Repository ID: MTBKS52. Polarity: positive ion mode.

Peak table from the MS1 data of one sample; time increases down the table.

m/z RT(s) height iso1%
125.060 186 1.0e1 -
758.206 186 1.5e1 -
102.092 186 1.3e1 -
145.941 186 1.2e1 -
241.888 186 7.1e0 -
757.177 187 3.3e1 -
159.964 187 8.1e0 -
154.997 187 1.7e1 -
114.976 187 8.6e0 -
158.006 188 1.6e1 -
110.020 188 8.1e0 -
117.945 190 9.5e0 -
115.968 190 8.4e0 -
171.992 191 1.0e1 -
143.965 191 8.1e0 -
116.070 191 6.1e0 -
190.087 192 2.2e1 -
209.094 192 1.6e1 -
100.510 192 1.1e1 -
231.062 193 1.5e1 -
445.030 193 6.1e0 -
353.088 194 3.7e1 -
158.006 195 1.5e1 -
114.970 195 1.0e1 -
100.506 195 8.0e0 -
117.963 196 6.1e0 -
115.968 197 1.3e1 -
169.982 197 8.1e0 -
338.079 197 1.5e1 -
128.954 198 4.9e1 -
186.962 198 3.5e1 -
295.123 198 1.5e1 -
375.229 198 8.1e0 -
171.993 199 7.1e0 -
139.993 200 1.1e1 -
757.217 200 4.6e1 -
159.966 200 1.0e1 -
730.172 201 3.5e1 -
234.138 202 3.2e1 -
145.087 202 2.3e1 -
744.221 202 1.3e1 -
112.962 202 8.1e0 -
139.989 203 8.5e0 -
156.965 203 7.9e0 -
130.970 203 5.2e1 -
114.093 203 1.4e1 -
111.986 204 1.5e1 -
141.964 204 5.2e1 -
339.110 205 2.0e1 -
110.022 205 1.2e1 -
114.974 206 1.2e1 -
128.953 206 4.4e1 -
186.959 206 3.9e1 -
143.962 206 1.2e1 -
112.972 206 8.8e0 -
727.192 207 2.2e1 -
787.231 208 3.9e1 -
111.020 208 3.7e1 -
102.015 208 7.1e0 -
159.967 208 1.0e1 -
727.212 209 2.3e1 -
156.981 209 9.1e0 -
344.190 210 1.3e1 -
114.970 210 1.1e1 -
102.096 210 1.0e1 -
100.509 211 1.2e1 -
556.240 211 9.0e0 -
457.113 212 3.6e1 -
458.108 212 1.1e1 -
117.092 213 3.2e1 -
163.100 213 3.0e1 -
743.205 213 2.8e1 -
112.017 213 1.3e1 -
381.116 213 1.3e1 -
110.019 213 1.0e1 -
377.176 214 2.0e1 -
100.512 214 1.1e1 -
346.234 214 9.2e0 -
147.045 215 1.5e1 -
158.010 215 1.2e1 -
115.960 215 9.1e0 -
293.119 215 1.9e1 -
608.613 216 4.5e1 -
681.090 216 2.9e1 -
111.019 216 2.8e1 -
613.144 216 5.2e1 -
1215.214 216 5.1e1 -
579.142 217 4.8e1 -
680.079 217 3.8e1 -
339.074 217 1.0e1 -
115.971 218 1.6e1 -
102.093 218 1.5e1 -
100.507 218 1.1e1 -
501.110 219 8.6e0 -
463.063 219 1.2e1 -
727.204 220 4.8e1 49
111.023 220 3.5e1 -
295.164 220 3.5e1 -
452.171 221 4.4e1 -
293.123 221 3.8e1 -
147.116 221 1.6e1 -
147.047 221 4.4e1 -
110.016 221 8.1e0 -
493.139 222 4.5e1 -
112.956 222 1.4e1 -
111.982 222 1.9e1 -
743.204 223 4.3e1 -
154.992 224 2.0e1 -
169.988 224 1.1e1 -
149.955 224 7.1e0 -
115.965 225 1.3e1 -
159.969 225 1.1e1 -
201.007 225 7.1e0 -
186.961 225 3.6e1 -
743.225 227 2.7e1 -
609.629 227 2.6e1 -
583.999 227 2.3e1 -
610.609 227 1.2e1 -
564.154 228 4.8e1 -
1795.352 228 4.2e1 -
614.145 228 3.6e1 -
675.099 228 3.2e1 -
1219.199 228 2.1e1 -
1193.274 228 1.0e1 -
158.005 228 1.0e1 -
597.150 228 4.1e1 -
592.133 228 9.1e0 -
338.549 229 3.6e1 34
155.005 229 1.4e1 -
728.210 229 1.9e1 -
125.058 229 7.1e0 -
635.070 230 5.0e1 45
408.183 230 3.2e1 -
340.549 230 9.1e0 -
1796.382 231 2.6e1 -
114.972 231 1.1e1 -
339.554 231 1.7e1 -
246.198 232 1.6e1 -
110.016 232 9.1e0 -
548.141 232 2.6e1 -
599.612 233 3.2e1 -
330.546 233 2.1e1 -
592.117 233 4.7e1 -
757.204 234 4.9e1 -
111.018 235 2.4e1 -
333.047 235 2.3e1 -
1275.261 236 4.2e1 -
113.964 236 4.4e1 -
436.187 236 1.3e1 -
158.002 237 1.2e1 -
758.217 237 1.6e1 -
159.968 237 1.2e1 -
114.972 238 1.1e1 -
640.267 238 2.4e1 -
177.052 238 2.0e1 -
112.017 239 1.6e1 -
729.233 239 9.1e0 -
552.294 239 3.2e1 -
128.953 240 4.4e1 -
113.966 240 5.1e1 -
156.975 240 9.1e0 -
191.146 241 4.2e1 -
128.957 241 3.4e1 -
186.961 241 3.1e1 -
155.073 242 1.2e1 -
416.233 243 2.9e1 -
708.066 243 2.1e1 -
653.803 243 2.1e1 -
1750.387 243 1.7e1 -
1151.310 244 2.3e1 -
958.148 244 4.8e1 74
787.590 244 1.1e1 -
1521.273 245 3.6e1 -
677.144 245 2.4e1 -
787.230 245 3.5e1 -
436.021 245 2.9e1 -
478.565 245 2.9e1 -
141.964 247 4.1e1 -
115.966 248 1.4e1 -
114.972 248 6.1e0 -
603.113 248 3.3e1 -
621.091 249 1.4e1 -
664.079 249 4.7e1 -
330.558 249 3.2e1 -
1180.252 249 1.0e1 -
1747.389 250 4.8e1 -
591.607 250 4.2e1 -
445.123 250 2.1e1 -
659.085 250 1.9e1 -
593.122 250 4.8e1 -
594.135 250 2.5e1 -
331.052 250 1.5e1 -
588.143 250 1.4e1 -
581.155 251 2.9e1 -
667.078 251 1.5e1 -
182.981 252 1.6e1 -
708.081 252 1.0e1 -
177.060 253 3.8e1 -
169.978 253 1.1e1 -
145.924 253 1.0e1 -
113.966 254 4.8e1 17
186.957 254 3.3e1 -
802.243 254 1.3e1 -
110.017 255 1.7e1 -
156.972 256 8.1e0 -
102.094 256 8.1e0 -
528.036 256 9.1e0 -
115.961 256 8.1e0 -
643.160 256 6.1e0 -
945.654 257 1.9e1 -
694.093 257 1.4e1 -
469.191 257 1.1e1 -
635.126 257 8.1e0 -
568.043 257 7.1e0 -
186.961 258 3.6e1 -
158.005 258 1.2e1 -
251.196 258 8.1e0 -
110.022 258 1.5e1 -
540.199 259 3.1e1 -
171.997 259 1.0e1 -
139.992 259 9.1e0 -
111.523 259 8.1e0 -
665.241 259 7.8e0 -
114.976 259 7.1e0 -
111.020 259 3.7e1 -
611.161 260 3.6e1 -
612.170 261 1.5e1 -
567.171 262 1.5e1 -
105.034 263 4.9e1 -
851.261 263 1.9e1 -
756.194 263 5.2e1 -
597.174 263 3.7e1 -
779.189 263 2.5e1 -
799.149 263 2.4e1 -
147.045 263 2.3e1 -
520.337 263 2.0e1 -
664.070 264 4.4e1 -
791.215 264 4.8e1 -
1573.415 264 2.8e1 -
842.134 265 2.9e1 76
785.195 265 2.8e1 -
647.156 265 2.6e1 -
1302.273 265 2.2e1 -
316.217 265 1.0e1 -
681.155 265 2.4e1 -
840.135 266 4.8e1 -
421.072 266 1.9e1 -
611.171 266 3.8e1 -
566.157 266 1.7e1 -
577.152 267 3.3e1 -
248.975 267 1.1e1 -
804.437 267 2.7e1 -
100.510 268 1.0e1 -
158.000 269 1.5e1 -
656.283 269 6.1e0 -
772.223 269 3.1e1 -
158.006 269 1.4e1 -
128.954 270 4.7e1 -
593.154 270 3.3e1 -
736.747 270 2.6e1 138
339.081 270 1.1e1 -
360.232 270 2.0e1 -
154.997 270 1.4e1 -
140.993 270 6.1e0 -
667.118 271 9.1e0 -
581.178 271 1.9e1 -
358.308 272 2.9e1 -
112.966 272 9.1e0 -
169.981 272 1.4e1 -
102.095 273 8.1e0 -
111.985 273 1.6e1 -
147.045 273 1.4e1 -
117.939 273 8.1e0 -
186.962 274 4.2e1 -
609.189 274 3.0e1 -
110.020 274 1.7e1 -
143.955 274 1.1e1 -
184.988 274 9.6e0 -
139.992 275 1.8e1 -
114.969 276 1.5e1 -
156.977 276 1.0e1 -
102.101 277 6.1e0 -
363.143 277 4.8e1 -
107.074 277 1.8e1 -
611.156 278 1.9e1 -
193.094 278 1.2e1 -
153.020 278 7.5e0 -
543.189 279 2.9e1 -
851.263 279 7.1e0 -
555.219 279 1.3e1 -
609.192 280 2.8e1 -
112.958 280 8.1e0 -
577.150 280 5.1e1 -
235.183 280 9.1e0 -
263.099 282 3.6e1 -
598.242 282 7.1e0 -
111.519 282 7.1e0 -
102.089 282 6.1e0 -
515.145 283 9.1e0 -
112.021 284 1.6e1 -
831.256 284 1.7e1 -
159.969 284 1.2e1 -
169.982 285 1.5e1 -
110.019 285 1.5e1 -
111.984 286 1.9e1 -
186.961 286 4.2e1 -
579.186 286 8.1e0 -
100.511 287 1.1e1 -
158.005 287 1.2e1 -
473.184 288 1.7e1 -
171.993 288 1.1e1 -
625.175 288 1.6e1 -
154.993 288 1.6e1 -
933.270 289 8.1e0 -
145.955 290 6.7e0 -
855.146 291 4.5e1 43
624.271 291 1.9e1 -
625.310 291 1.0e1 -
1595.368 291 3.7e1 -
743.947 291 1.5e1 -
798.170 292 3.5e1 -
795.135 292 4.9e1 59
399.074 292 1.3e1 -
102.091 292 8.1e0 -
413.068 293 2.7e1 44
1543.401 293 1.9e1 -
783.172 293 1.8e1 -
415.068 293 1.1e1 -
546.038 293 1.7e1 -
115.967 294 1.3e1 -
348.089 295 2.3e1 -
154.991 295 1.7e1 -
156.965 295 8.1e0 -
465.141 295 2.4e1 -
515.155 296 4.5e1 -
225.081 296 2.7e1 -
851.266 296 2.7e1 -
389.139 296 1.1e1 -
231.050 296 8.1e0 -
803.204 297 1.7e1 -
156.969 297 1.4e1 -
579.174 297 4.5e1 -
314.282 297 2.8e1 -
516.163 297 1.7e1 -
567.171 298 5.1e1 -
130.009 298 1.1e1 -
111.020 298 5.0e1 -
355.122 298 3.9e1 -
158.002 298 1.7e1 -
100.508 298 1.4e1 -
171.991 299 1.2e1 -
557.166 300 1.1e1 -
493.142 301 4.3e1 -
207.100 301 3.6e1 -
624.278 301 2.6e1 -
111.520 301 7.8e0 -
510.243 301 2.9e1 -
738.114 301 1.8e1 -
193.090 301 1.6e1 -
565.165 302 2.2e1 -
186.963 302 3.6e1 -
111.982 302 1.7e1 -
145.937 302 1.1e1 -
655.192 303 4.2e1 -
169.976 303 1.0e1 -
442.224 306 1.7e1 -
100.509 306 1.5e1 -
594.268 307 3.5e1 -
158.002 307 1.4e1 -
788.222 307 1.8e1 -
401.159 307 8.1e0 -
371.201 308 2.0e1 -
133.104 308 3.3e1 -
191.147 309 4.5e1 -
110.018 309 1.6e1 -
805.246 309 6.1e0 -
655.191 309 2.2e1 -
145.929 309 1.3e1 -
825.106 310 1.1e1 -
186.960 311 3.9e1 -
241.887 311 1.3e1 -
111.984 311 1.9e1 -
155.003 311 1.4e1 -
565.165 312 1.7e1 -
297.219 312 1.6e1 -
497.147 312 4.6e1 -
477.289 312 2.1e1 -
110.020 312 1.7e1 -
778.268 313 2.8e1 -
463.128 314 5.1e1 -
550.239 315 2.7e1 -
891.197 315 3.3e1 -
182.977 315 2.0e1 -
156.969 315 1.3e1 -
787.241 316 1.2e1 -
156.974 316 1.1e1 -
541.149 317 9.1e0 -
525.135 317 2.6e1 -
401.161 317 2.0e1 -
111.521 317 1.0e1 -
